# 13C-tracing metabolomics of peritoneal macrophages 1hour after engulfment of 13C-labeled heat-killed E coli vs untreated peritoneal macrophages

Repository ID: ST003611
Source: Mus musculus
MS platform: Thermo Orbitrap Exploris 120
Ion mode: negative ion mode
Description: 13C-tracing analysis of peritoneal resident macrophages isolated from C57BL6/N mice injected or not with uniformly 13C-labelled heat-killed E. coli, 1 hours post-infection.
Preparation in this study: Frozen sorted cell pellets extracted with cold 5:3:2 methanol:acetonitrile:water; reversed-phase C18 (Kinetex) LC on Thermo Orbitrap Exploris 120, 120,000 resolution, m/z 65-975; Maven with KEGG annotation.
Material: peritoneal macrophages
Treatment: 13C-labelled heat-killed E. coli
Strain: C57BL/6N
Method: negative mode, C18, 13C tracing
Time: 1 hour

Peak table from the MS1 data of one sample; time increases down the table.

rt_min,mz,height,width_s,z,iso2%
2.20,461.349,1.4e5,3,-,-
2.20,500.279,7.8e5,2,1,-
2.20,847.523,6.9e5,1,-,-
2.20,645.532,5.2e5,2,1,-
2.20,441.286,2.7e5,6,-,-
2.20,93.501,2.6e5,1,-,-
2.20,537.311,2.3e5,1,-,-
2.20,409.296,1.7e5,4,-,-
2.21,302.234,3.5e5,1,-,-
2.21,253.217,3.0e5,7,-,-
2.21,457.211,2.6e5,6,-,-
2.21,407.284,1.7e5,1,-,-
2.21,617.482,9.0e5,12,-,-
2.21,352.207,8.8e5,16,1,-
2.21,520.394,8.4e5,15,-,-
2.21,574.451,7.3e5,2,1,-
2.21,377.299,5.7e5,19,-,-
2.21,227.202,5.2e5,14,-,-
2.21,509.261,4.6e5,9,-,-
2.21,418.344,3.7e5,10,-,-
2.21,534.354,3.3e5,9,-,-
2.21,579.357,2.9e5,11,-,-
2.21,337.238,2.5e5,5,-,-
2.21,369.301,2.5e5,3,-,-
2.21,389.340,2.3e5,5,-,-
2.21,343.228,2.3e5,4,-,-
2.21,791.543,2.1e5,7,-,-
2.21,168.989,1.8e5,1,-,-
2.21,557.333,1.8e5,6,-,-
2.21,600.504,1.5e5,3,-,-
2.21,455.338,1.5e5,3,-,-
2.21,890.590,1.4e5,2,-,-
2.21,287.114,1.2e5,3,-,-
2.22,535.413,7.2e5,9,-,-
2.22,223.028,2.5e5,2,-,-
2.22,435.260,1.4e5,5,-,-
2.22,145.965,1.3e5,3,-,-
2.22,383.280,9.3e5,2,-,-
2.22,411.312,2.4e5,4,-,-
2.22,137.892,2.2e5,9,-,-
